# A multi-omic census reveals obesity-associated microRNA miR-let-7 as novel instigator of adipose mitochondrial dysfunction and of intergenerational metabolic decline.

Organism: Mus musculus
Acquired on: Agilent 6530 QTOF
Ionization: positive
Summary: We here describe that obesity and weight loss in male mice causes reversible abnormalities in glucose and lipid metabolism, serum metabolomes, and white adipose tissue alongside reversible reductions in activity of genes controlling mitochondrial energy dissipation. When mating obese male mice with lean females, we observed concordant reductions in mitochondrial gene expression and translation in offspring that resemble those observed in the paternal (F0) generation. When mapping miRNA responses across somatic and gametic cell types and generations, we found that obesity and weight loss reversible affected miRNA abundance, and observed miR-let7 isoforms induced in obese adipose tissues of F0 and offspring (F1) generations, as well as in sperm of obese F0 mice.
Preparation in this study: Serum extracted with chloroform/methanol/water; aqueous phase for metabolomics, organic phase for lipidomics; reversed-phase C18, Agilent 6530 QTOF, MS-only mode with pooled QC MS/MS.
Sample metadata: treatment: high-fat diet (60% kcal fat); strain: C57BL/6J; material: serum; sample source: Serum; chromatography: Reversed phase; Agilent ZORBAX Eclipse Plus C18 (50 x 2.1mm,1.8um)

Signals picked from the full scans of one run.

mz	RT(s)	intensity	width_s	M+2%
180.897	67	1.1e3	6	-
346.199	67	9.9e2	3	-
102.055	67	9.3e2	10	-
115.036	67	9.0e2	2	-
254.822	67	7.2e2	4	-
484.273	67	1.4e3	4	-
165.013	67	1.3e3	7	-
959.956	67	1.1e3	2	-
65.020	67	9.1e2	8	-
471.982	67	8.4e2	4	-
257.075	67	7.3e2	2	-
261.011	67	1.1e3	5	-
88.075	67	9.5e2	5	-
384.127	67	8.3e2	3	-
755.077	67	7.9e2	3	-
212.103	68	2.0e3	4	-
375.161	68	1.4e3	2	-
197.053	68	1.3e3	3	-
733.099	68	7.9e2	4	-
187.106	68	7.4e2	2	-
277.103	68	2.6e3	3	-
349.168	68	1.9e3	2	-
357.152	68	1.8e3	2	-
158.964	68	1.3e3	8	-
174.087	68	1.2e3	2	-
324.036	68	1.1e3	2	-
344.982	68	8.6e2	5	-
397.142	68	7.1e2	2	-
361.173	68	6.9e2	3	-
509.159	68	1.6e3	2	-
130.083	68	1.5e3	5	-
247.164	68	1.5e3	2	-
299.084	68	1.3e3	3	-
505.990	68	8.3e2	2	-
104.068	68	7.5e2	4	-
959.965	69	1.8e3	12	-
103.040	69	1.5e3	10	-
174.148	69	1.4e3	2	-
146.164	69	1.0e3	4	-
260.930	69	9.9e2	4	-
694.140	69	9.4e2	5	-
263.075	69	3.2e3	2	-
258.936	69	2.4e3	4	-
148.078	69	1.9e3	3	-
141.066	69	1.9e3	3	-
570.016	69	1.3e3	3	-
375.051	69	1.2e3	4	-
716.121	69	9.7e2	5	-
196.097	69	9.6e2	2	-
427.095	69	9.5e2	14	-
263.140	69	9.2e2	3	-
397.031	69	8.5e2	2	-
316.898	69	8.4e2	2	-
197.095	69	7.3e2	6	-
206.148	69	6.7e2	3	-
548.040	69	1.1e3	4	-
134.042	69	9.0e2	2	-
334.995	70	2.3e3	2	-
248.113	70	1.8e3	2	-
216.949	70	1.6e3	3	-
393.023	70	1.4e3	1	-
377.006	70	1.3e3	3	-
148.961	70	1.2e3	4	-
586.010	70	1.1e3	5	-
527.977	70	1.0e3	5	-
198.093	70	9.5e2	5	-
408.027	70	3.7e3	3	-
192.033	70	2.6e3	4	-
194.967	70	2.4e3	4	-
356.975	70	2.4e3	2	-
157.013	70	1.5e3	3	-
274.909	70	1.3e3	2	-
172.961	70	1.2e3	5	-
588.091	70	1.1e3	3	-
358.113	70	8.1e2	3	-
424.001	70	7.3e2	3	-
190.946	70	7.2e2	4	-
101.061	70	2.1e3	2	-
152.056	70	1.8e3	3	-
381.043	70	1.6e3	2	-
298.950	70	1.2e3	4	-
398.991	70	1.1e3	3	-
104.217	70	1.0e3	3	-
216.113	70	1.0e3	3	-
588.085	70	9.7e2	4	-
402.020	70	9.7e2	3	-
161.271	70	8.8e2	2	-
606.039	70	7.6e2	4	-
177.039	71	2.8e3	3	-
323.006	71	1.5e3	4	-
141.017	71	9.9e2	5	-
459.020	71	8.8e2	4	-
193.152	71	7.1e2	4	-
189.125	71	3.6e3	3	-
199.023	71	9.8e2	4	-
170.039	72	2.2e3	4	-
217.138	72	2.2e3	3	-
278.963	72	9.1e2	3	-
211.104	72	2.0e3	2	-
241.080	72	1.8e3	3	-
349.063	72	1.4e3	3	-
242.990	72	9.3e2	6	-
124.038	72	7.1e2	3	-
222.007	72	9.6e2	3	-
55.055	73	2.0e3	3	-
301.113	73	1.4e3	2	-
187.051	73	1.2e3	3	-
263.168	73	1.1e3	2	-
371.050	73	9.6e2	2	-
314.086	73	9.5e2	3	-
283.033	73	8.0e2	4	-
73.153	73	7.9e2	2	-
400.070	73	7.8e2	3	-
220.015	73	1.6e3	3	-
172.073	73	9.9e2	3	-
222.011	73	8.4e2	5	-
208.066	73	7.9e2	1	-
170.042	73	1.6e3	4	-
205.059	73	8.0e2	3	-
250.140	73	7.4e2	3	-
251.159	74	1.7e3	3	-
191.039	74	1.7e3	6	-
173.089	74	8.5e2	2	-
256.820	74	7.4e2	3	-
212.974	74	9.7e2	4	-
234.983	74	9.0e2	3	-
289.041	74	8.8e2	4	-
180.898	74	8.1e2	4	-
289.138	75	2.5e3	3	-
170.088	75	9.3e2	2	-
245.079	75	8.9e2	3	-
178.121	75	8.0e2	2	-
88.076	75	7.0e2	6	-
172.039	75	3.2e3	4	-
177.027	75	2.8e3	3	-
163.115	75	2.0e3	8	-
171.018	75	1.6e3	5	-
191.034	75	1.6e3	4	-
185.043	75	8.8e2	6	-
198.862	75	8.5e2	7	-
392.030	75	7.5e2	4	-
190.993	75	3.5e3	5	-
90.055	75	2.2e3	5	-
441.111	75	1.8e3	3	-
146.114	75	1.8e3	3	-
164.093	75	1.7e3	4	-
336.125	75	1.3e3	5	-
106.048	75	9.8e2	4	-
463.092	75	8.9e2	3	-
269.073	75	7.2e2	3	-
120.065	76	1.9e3	1	-
318.096	76	1.0e3	4	-
261.019	76	7.4e2	4	-
248.068	76	7.1e2	2	-
223.981	76	6.8e2	2	-
324.101	76	2.7e3	4	-
266.056	76	1.4e3	3	-
162.215	76	1.0e3	4	-
382.062	76	7.7e2	3	-
139.050	77	2.6e3	3	-
178.085	77	1.3e3	1	-
224.127	77	1.2e3	4	-
359.170	77	9.5e2	3	-
178.119	77	8.9e2	4	-
104.069	77	8.8e2	7	-
477.171	77	8.8e2	2	-
138.907	77	6.9e2	8	-
146.164	77	6.8e2	3	-
215.019	77	6.6e2	6	-
341.157	77	3.2e3	2	-
345.176	77	3.0e3	3	-
86.097	77	2.2e3	2	-
265.023	77	1.1e3	6	-
333.180	77	1.1e3	2	-
313.187	77	9.0e2	2	-
382.053	77	6.7e2	4	-
196.099	77	4.1e3	3	-
189.087	77	2.4e3	3	-
357.213	77	1.2e3	5	-
274.177	77	1.0e3	2	-
233.047	77	9.1e2	3	-
359.164	77	8.6e2	3	-
100.076	78	3.1e3	10	-
158.004	78	2.3e3	7	-
428.289	78	8.1e2	2	-
194.118	78	7.2e2	6	-
102.013	78	1.3e3	5	-
140.031	78	1.6e3	2	-
131.930	78	1.5e3	6	-
251.032	78	7.5e2	2	-
116.975	78	7.4e2	2	-
99.045	78	7.2e2	5	-
162.015	79	3.0e3	2	-
148.074	79	1.3e3	2	-
81.521	79	8.9e2	3	-
130.526	79	7.6e2	6	-
219.973	79	6.8e2	2	-
118.049	79	3.6e3	3	-
76.040	79	3.3e3	3	-
130.007	79	1.0e3	8	-
165.013	79	2.2e3	2	-
275.161	79	1.1e3	2	-
97.969	79	8.5e2	6	-
270.964	80	2.5e3	3	-
263.078	80	1.1e3	5	-
294.017	80	3.0e3	2	-
571.039	80	2.9e3	3	-
220.118	80	2.4e3	3	-
316.003	80	2.3e3	2	-
259.005	80	1.7e3	2	-
359.046	80	3.9e3	1	-
144.101	80	3.8e3	2	-
390.984	80	3.7e3	2	-
549.055	80	3.2e3	2	-
337.064	80	3.0e3	1	-
286.140	80	2.1e3	2	-
459.068	80	1.5e3	2	-
141.041	80	1.4e3	2	-
299.957	80	1.3e3	3	-
541.086	80	1.3e3	1	-
761.045	80	1.1e3	2	-
499.113	80	7.4e2	2	-
397.036	81	2.2e3	1	-
267.027	81	1.7e3	2	-
177.086	81	1.4e3	2	-
565.029	81	1.1e3	1	-
158.044	81	1.0e3	2	-
559.015	81	9.5e2	1	-
544.042	81	7.7e2	1	-
192.025	81	7.5e2	3	-
469.670	81	7.3e2	1	-
388.044	81	7.1e2	2	-
406.159	81	7.1e2	2	-
894.366	81	3.8e3	2	-
198.037	81	3.1e3	2	-
176.056	81	2.6e3	2	-
916.349	81	9.9e2	3	-
333.136	81	9.6e2	1	-
188.013	81	8.8e2	3	-
275.028	81	4.0e3	2	-
190.118	81	2.5e3	3	-
443.057	81	1.5e3	2	-
134.043	81	1.4e3	2	-
250.974	81	1.4e3	4	-
269.011	81	1.4e3	2	-
418.985	81	1.3e3	3	-
347.022	81	1.3e3	2	-
291.002	81	1.2e3	2	-
178.993	81	1.1e3	3	-
593.020	81	1.0e3	1	-
500.980	81	8.8e2	3	-
303.033	82	3.3e3	2	-
373.053	82	1.4e3	2	-
279.570	82	1.4e3	3	-
241.076	82	8.1e2	2	-
264.950	82	8.1e2	3	-
121.140	82	3.7e3	2	-
600.098	82	1.7e3	3	-
219.025	82	1.3e3	4	-
610.050	82	9.8e2	1	-
166.074	82	9.0e2	2	-
362.052	82	1.5e3	1	-
198.087	82	1.1e3	2	-
404.177	82	8.4e2	3	-
466.047	82	7.6e2	2	-
622.079	82	7.3e2	2	-
126.021	83	2.9e3	9	-
61.010	83	2.6e3	3	-
143.118	83	1.9e3	2	-
119.035	83	1.3e3	2	-
45.035	83	9.5e2	2	-
158.120	83	8.4e2	2	-
154.052	83	6.7e2	4	-
167.020	83	6.7e2	3	-
63.045	83	2.2e3	2	-
98.984	83	2.1e3	7	-
140.068	83	2.1e3	2	-
164.920	83	9.6e2	3	-
246.057	83	8.7e2	3	-
138.142	83	8.1e2	2	-
128.065	83	7.9e2	3	-
172.041	83	2.8e3	3	-
110.036	83	2.3e3	1	-
233.984	83	2.2e3	3	-
320.099	83	1.4e3	1	-
181.069	83	1.3e3	2	-
276.109	83	1.1e3	3	-
257.090	83	1.1e3	3	-
248.031	83	7.4e2	2	-
185.984	83	7.2e2	7	-
131.035	84	1.2e3	2	-
427.089	84	1.1e3	2	-
405.026	84	1.8e3	3	-
200.034	84	1.4e3	2	-
397.056	84	1.3e3	5	-
74.061	84	1.2e3	3	-
105.108	84	1.2e3	4	-
472.989	84	1.0e3	5	-
356.951	84	8.4e2	5	-
466.983	84	2.1e3	3	-
376.082	84	1.3e3	2	-
307.026	85	4.0e3	2	-
139.003	85	3.6e3	3	-
175.119	85	3.1e3	9	-
665.015	85	2.9e3	3	-
351.053	85	2.8e3	2	-
427.015	85	1.8e3	2	-
187.106	85	1.4e3	2	-
894.992	85	9.2e2	2	-
275.093	85	8.3e2	2	-
142.085	85	7.2e2	3	-
450.118	85	7.0e2	3	-
157.013	85	3.8e3	3	-
460.965	85	3.2e3	3	-
423.009	85	2.8e3	3	-
444.998	85	2.4e3	3	-
431.009	85	2.2e3	4	-
111.008	85	1.9e3	2	-
637.016	85	1.9e3	2	-
491.086	85	1.7e3	2	-
120.067	85	1.6e3	17	-
659.005	85	1.3e3	2	-
623.029	85	1.2e3	2	-
652.988	85	1.2e3	2	-
548.981	85	1.2e3	3	-
176.034	85	1.1e3	2	-
450.123	85	9.8e2	3	-
433.979	85	8.9e2	2	-
415.967	85	8.5e2	2	-
901.007	85	8.5e2	3	-
393.980	85	8.3e2	2	-
673.954	85	7.4e2	3	-
68.998	85	7.0e2	2	-
469.106	85	3.8e3	2	-
212.010	85	2.7e3	2	-
674.970	85	2.1e3	2	-
645.015	85	1.6e3	3	-
136.509	85	1.4e3	4	-
644.035	85	1.2e3	3	-
888.976	85	1.0e3	3	-
959.955	85	9.6e2	5	-
43.018	85	8.6e2	3	-
112.050	85	7.5e2	5	-
164.087	85	7.4e2	4	-
158.154	86	2.3e3	2	-
176.103	86	1.6e3	8	-
654.969	86	7.0e2	2	-
238.001	86	1.4e3	3	-
194.120	86	1.2e3	4	-
335.979	86	1.1e3	4	-
528.090	86	8.2e2	3	-
127.041	86	7.5e2	5	-
461.971	86	7.1e2	3	-
193.118	86	3.4e3	2	-
272.007	86	1.5e3	4	-
186.076	86	1.5e3	16	-
263.073	86	1.2e3	4	-
206.028	86	1.1e3	3	-
262.998	86	9.8e2	5	-
263.124	86	8.7e2	3	-
107.089	86	7.6e2	3	-
178.121	86	7.1e2	9	-
147.109	87	3.4e3	10	-
42.035	87	9.3e2	6	-
288.988	87	7.2e2	2	-
170.079	87	3.2e3	3	-
131.930	87	1.7e3	7	-
148.003	87	1.5e3	4	-
96.046	87	9.4e2	2	-
126.054	87	1.6e3	2	-
511.256	87	1.4e3	4	-
198.037	87	1.4e3	3	-
130.524	87	8.1e2	3	-
341.175	88	3.3e3	2	-
174.034	88	1.8e3	4	-
174.954	88	9.9e2	5	-
233.983	88	8.2e2	2	-
341.847	88	7.0e2	2	-
114.998	88	6.7e2	3	-
166.087	88	3.2e3	2	-
172.957	88	2.6e3	9	-
364.066	88	8.0e2	3	-
167.012	88	7.0e2	4	-
124.093	88	6.7e2	3	-
193.069	88	3.1e3	2	-
218.140	88	3.0e3	2	-
348.136	88	8.6e2	2	-
420.193	88	8.3e2	2	-
657.122	89	4.0e3	4	-
134.081	89	2.4e3	6	-
679.103	89	1.5e3	4	-
415.075	89	9.9e2	3	-
154.968	89	7.9e2	5	-
161.003	89	7.9e2	5	-
88.076	89	7.2e2	4	-
335.043	89	1.1e3	4	-
275.569	89	2.7e3	4	-
258.110	89	2.4e3	3	-
409.086	89	2.2e3	2	-
298.573	89	1.8e3	3	-
